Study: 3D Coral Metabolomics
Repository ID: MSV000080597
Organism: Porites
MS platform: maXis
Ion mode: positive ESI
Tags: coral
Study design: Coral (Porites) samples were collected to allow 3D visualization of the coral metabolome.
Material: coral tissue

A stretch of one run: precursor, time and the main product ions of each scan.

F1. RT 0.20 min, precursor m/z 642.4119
strong (>30%): 196.8195 292.7253
medium (5-30%): 138.8666 198.8164 254.7746 256.7664 290.7249 291.7285 293.7213 294.7203 296.7195 350.6715 352.6712 354.6613

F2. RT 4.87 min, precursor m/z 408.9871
strong (>30%): 107.0370 115.0278 145.0866 164.9219 182.1057 238.9767 251.1847 269.9345 313.0602 313.1517 325.7752 385.0882 407.2358 408.9885

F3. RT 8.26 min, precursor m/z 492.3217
strong (>30%): 251.0463 307.1071 363.1693 364.1739 377.2385
medium (5-30%): 80.9349 164.9244 178.1251 198.0706 217.1512 308.1064 340.0214 378.2428 420.2364

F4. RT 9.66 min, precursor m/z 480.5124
strong (>30%): 480.5122
medium (5-30%): 95.0920 173.0806 184.8785 190.0896 222.1216 242.8432 256.2603 257.2580 284.2907 299.0703 312.3013 383.2574 470.5419

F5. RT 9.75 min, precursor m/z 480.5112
strong (>30%): 480.5102
medium (5-30%): 88.0609 102.0747 116.0941 157.2017 169.0912 184.8795 242.2758 256.2534 287.9973 337.0967 340.3581 343.2210 478.3211

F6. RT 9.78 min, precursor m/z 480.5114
strong (>30%): 480.5115
medium (5-30%): 80.9328 137.0846 158.1457 184.8768 195.0023 195.1161 195.8638 243.8415 256.2585 312.3278 337.0974 419.1883 420.3287

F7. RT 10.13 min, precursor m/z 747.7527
strong (>30%): 372.7324 374.7330 425.7390 430.6908 432.6989
medium (5-30%): 256.8158 369.7807 370.7341 371.7693 376.7280 427.7332 428.6987 429.7357 480.7455

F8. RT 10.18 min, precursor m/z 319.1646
strong (>30%): 319.1632
medium (5-30%): 134.9883 201.0783 213.1077 215.0848 220.0727 235.0987 237.1104 238.1156 239.0934 251.1089 259.9908 278.1354 301.1221

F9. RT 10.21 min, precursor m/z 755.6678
strong (>30%): 430.6948 432.6909 434.6900 488.6546 490.6509 492.6512
medium (5-30%): 211.0919 254.8249 316.7678 374.7379 378.7297 433.7157 486.6626 487.6943

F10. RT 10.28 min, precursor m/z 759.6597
strong (>30%): 256.8129 488.6528 490.6519 546.6067 548.6082
medium (5-30%): 206.1013 233.0240 254.8154 372.7366 376.7276 388.7116 428.6976 432.6904 544.6119

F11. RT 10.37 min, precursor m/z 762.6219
strong (>30%): 213.1080 254.8153 256.8139 312.7684 430.6966 432.6991 488.6557 490.6598 546.6042 548.6104 550.6047 604.5677
medium (5-30%): 186.1196 443.7226

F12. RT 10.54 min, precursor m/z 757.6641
strong (>30%): 256.8134 430.6907 432.6924 434.6844 486.6583 488.6516 490.6505 544.6172 546.6122 548.6213
medium (5-30%): 370.7349 428.6991 434.7613 485.6961

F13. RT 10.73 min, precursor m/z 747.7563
strong (>30%): 370.7423 372.7371 374.7347 376.7266 425.7379 427.7398 428.7018 429.7297 430.6938
medium (5-30%): 256.8214 316.7744 367.7854 369.7778 432.6953

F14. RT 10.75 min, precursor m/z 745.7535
strong (>30%): 314.7740 369.7758 370.7418 372.7344 374.7334 424.7833 427.7290
medium (5-30%): 254.8222 367.7781 371.7717 422.7779 428.6924 432.6912 483.6884

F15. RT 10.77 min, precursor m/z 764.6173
strong (>30%): 254.8164 256.8146 372.7393 430.6932 432.6920 488.6531 546.6167 548.6102 550.6064 552.6024 606.5732
medium (5-30%): 258.8198 316.7646 434.6904

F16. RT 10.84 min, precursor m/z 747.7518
strong (>30%): 369.7736 371.7763 372.7356 374.7375 425.7407 427.7339 428.6983 430.6938 432.6874
medium (5-30%): 254.8188 370.7402 423.7437 476.7450 483.6985

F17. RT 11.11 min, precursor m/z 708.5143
strong (>30%): 495.2680 551.3301 607.3903 663.4540 664.4656
medium (5-30%): 157.1157 245.2137 497.2820 552.3344 607.4506 608.3928 663.6042 665.4625 705.4703

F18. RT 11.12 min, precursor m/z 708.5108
strong (>30%): 495.2630 551.3279 607.3896 608.3972 663.4549 664.4640
medium (5-30%): 96.9094 299.0736 311.8326 314.2857 455.3031 552.3240 553.3350 609.4003

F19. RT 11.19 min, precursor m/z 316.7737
strong (>30%): 78.0353 80.9352 82.9302 140.8945 142.8877 149.0531 179.0982 181.1500 198.8532 203.8400 239.1098 245.1293 256.8156 257.1152

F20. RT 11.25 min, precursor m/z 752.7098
strong (>30%): 370.7400 372.7370 374.7343 428.6942 430.6951 432.6925 434.6871 485.6967 486.6601 488.6556 490.6503
medium (5-30%): 254.8204 436.6902 483.6971

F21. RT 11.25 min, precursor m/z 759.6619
strong (>30%): 254.8195 256.8146 258.8148 428.6949 430.6965 488.6562 490.6557 546.6147 548.6115
medium (5-30%): 196.8578 370.7361 372.7334 432.6924 434.6876

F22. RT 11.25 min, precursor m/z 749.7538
strong (>30%): 254.8186 256.8144 370.7417 372.7366 374.7340 425.7333 427.7383 428.6992 429.7330 430.6969 432.6945 434.6838
medium (5-30%): 258.8096 376.7390

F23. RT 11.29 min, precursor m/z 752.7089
strong (>30%): 428.6976 430.6969 432.6896 434.6855 488.6553
medium (5-30%): 256.8162 372.7368 376.7261 427.7468 429.7364 483.6946 485.6952 486.6604 487.6942

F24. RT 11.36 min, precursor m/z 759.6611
strong (>30%): 256.8174 314.7735 428.7012 430.6980 432.6913 434.6911 488.6573 490.6507 546.6149 548.6100
medium (5-30%): 372.7431 374.7268 544.6182 604.5702

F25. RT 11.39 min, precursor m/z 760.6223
strong (>30%): 254.8164 256.8147 430.6903 432.6884 434.6837 486.6536 488.6526 546.6129 548.6100 550.6052
medium (5-30%): 258.8104 378.7257 436.6859 604.5812

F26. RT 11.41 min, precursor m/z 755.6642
strong (>30%): 256.8127 372.7341 374.7304 430.6952 432.6905 434.6899 486.6603 488.6507 544.6085 546.6098
medium (5-30%): 428.6987 433.9720 483.7000 487.6952

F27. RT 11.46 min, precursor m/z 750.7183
strong (>30%): 372.7375 427.7359 430.6953 432.6934
medium (5-30%): 82.9309 374.7361 376.7332 428.6992 429.7330 434.6915 480.7371 483.6942 485.6978 488.6584

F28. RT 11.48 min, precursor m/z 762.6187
strong (>30%): 256.8156 372.7321 374.7365 430.6945 432.6906 434.6911 488.6505 546.6092 548.6103 550.6075 552.6058 606.5619
medium (5-30%): 196.8596 316.7811

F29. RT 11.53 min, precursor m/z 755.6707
strong (>30%): 254.8137 428.6988 430.6951 432.6898 434.6888 486.6554 488.6532 490.6523
medium (5-30%): 216.9202 258.8083 370.7341 372.7317 436.6876 546.6223

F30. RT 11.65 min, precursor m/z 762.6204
strong (>30%): 198.8581 254.8192 256.8119 370.7444 372.7318 430.6959 432.6938 488.6543 490.6506 546.6141 548.6084 550.6085 552.6083 604.5826

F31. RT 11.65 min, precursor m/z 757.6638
strong (>30%): 254.8234 430.6953 432.6919 434.6912 488.6549 490.6524 544.6132
medium (5-30%): 256.8161 258.8129 370.7350 372.7378 436.6832 486.6549 548.6073

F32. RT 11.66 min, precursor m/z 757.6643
strong (>30%): 196.8542 372.7362 430.6999 432.6895 434.6925 488.6534 492.6509 546.6143
medium (5-30%): 254.8190 256.8156 258.8108 376.7277 428.6985 548.6105

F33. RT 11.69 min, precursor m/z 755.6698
strong (>30%): 256.8175 430.6905 432.6924 434.6877 488.6523 490.6536
medium (5-30%): 254.8232 372.7336 374.7331 376.7260 378.7369 428.6997 544.6204 546.6094

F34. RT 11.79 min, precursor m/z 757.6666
strong (>30%): 254.8208 256.8176 430.6952 432.6904 486.6563 488.6508 490.6510 544.6177
medium (5-30%): 196.8553 258.8094 370.7531 374.7305 546.6141 548.6091

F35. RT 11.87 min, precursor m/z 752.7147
strong (>30%): 428.6939 430.6945 432.6925 434.6877 485.6966 486.6547 488.6548
medium (5-30%): 256.8163 372.7361 376.7289 429.7420 488.7285 490.6505 541.6456

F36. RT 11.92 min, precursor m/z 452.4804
strong (>30%): 452.4769
medium (5-30%): 80.9313 82.9314 85.0865 119.0758 140.8955 193.2213 200.1992 201.0362 201.1941 228.2262 284.2860 354.3741 450.2437

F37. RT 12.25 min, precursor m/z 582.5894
strong (>30%): 147.0048 282.2756 299.2996
medium (5-30%): 103.9959 189.0192 233.0157 234.0273 281.8474 283.2759 284.2868 287.1552 319.0967 337.1136 450.2734

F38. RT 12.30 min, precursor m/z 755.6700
strong (>30%): 254.8204 370.7454 372.7399 376.7308 430.6944 432.6959 434.6897 486.6546 488.6549 490.6526
medium (5-30%): 428.7040 492.6559 546.6226 548.6119

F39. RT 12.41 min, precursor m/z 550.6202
strong (>30%): 198.8558 550.6232
medium (5-30%): 82.9282 107.9514 123.0496 140.8924 140.9230 174.0405 206.8863 258.8177 258.8625 282.3099 472.1096 473.0300

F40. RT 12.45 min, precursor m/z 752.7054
strong (>30%): 372.7354 374.7316 428.6928 430.6905 431.7287 432.6917 434.6860 486.6624 488.6519 490.6504
medium (5-30%): 254.8184 427.7348 485.6948 544.6129

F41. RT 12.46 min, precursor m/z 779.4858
strong (>30%): 198.8582 254.8198 256.8163 258.8094 372.7317 430.6967 432.6916 434.6874 490.6536
medium (5-30%): 281.8343 314.7760 374.7303 428.6881 550.6162

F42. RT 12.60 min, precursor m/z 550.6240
strong (>30%): 550.6306
medium (5-30%): 80.9313 155.1722 161.0137 168.0282 196.8621 198.8533 211.0169 212.0665 246.1067 256.8213 282.3050 316.1455 508.5893

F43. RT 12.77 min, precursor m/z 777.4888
strong (>30%): 198.8559 254.8182 256.8155 260.8066 372.7394 374.7315 432.6883 490.6544
medium (5-30%): 258.8238 270.7885 370.7499 430.6925 430.7232 612.5698

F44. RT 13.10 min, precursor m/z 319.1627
strong (>30%): 213.1071 237.1073 319.1625
medium (5-30%): 151.0030 197.0787 211.0949 212.0948 214.1116 238.1044 277.1347 278.1376 279.1482 281.1783 305.1391

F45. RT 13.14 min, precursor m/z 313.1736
strong (>30%): 148.0797 172.0781 230.1326
medium (5-30%): 147.0740 155.0511 173.0767 189.1042 212.0755 213.1101 235.1938 236.1244 254.1405 255.1343 298.0846

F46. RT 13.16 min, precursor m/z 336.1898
strong (>30%): 213.1082 296.1454 319.1611 336.1898
medium (5-30%): 73.9058 78.9512 124.0751 148.0796 149.0699 172.0795 214.0938 237.1062 254.1307 295.1648

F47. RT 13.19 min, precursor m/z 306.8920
strong (>30%): 207.1185
medium (5-30%): 107.0515 124.0765 147.0835 156.9978 165.0242 165.1043 185.0986 190.0884 208.1212 209.1240 240.0384 249.1278 251.0873
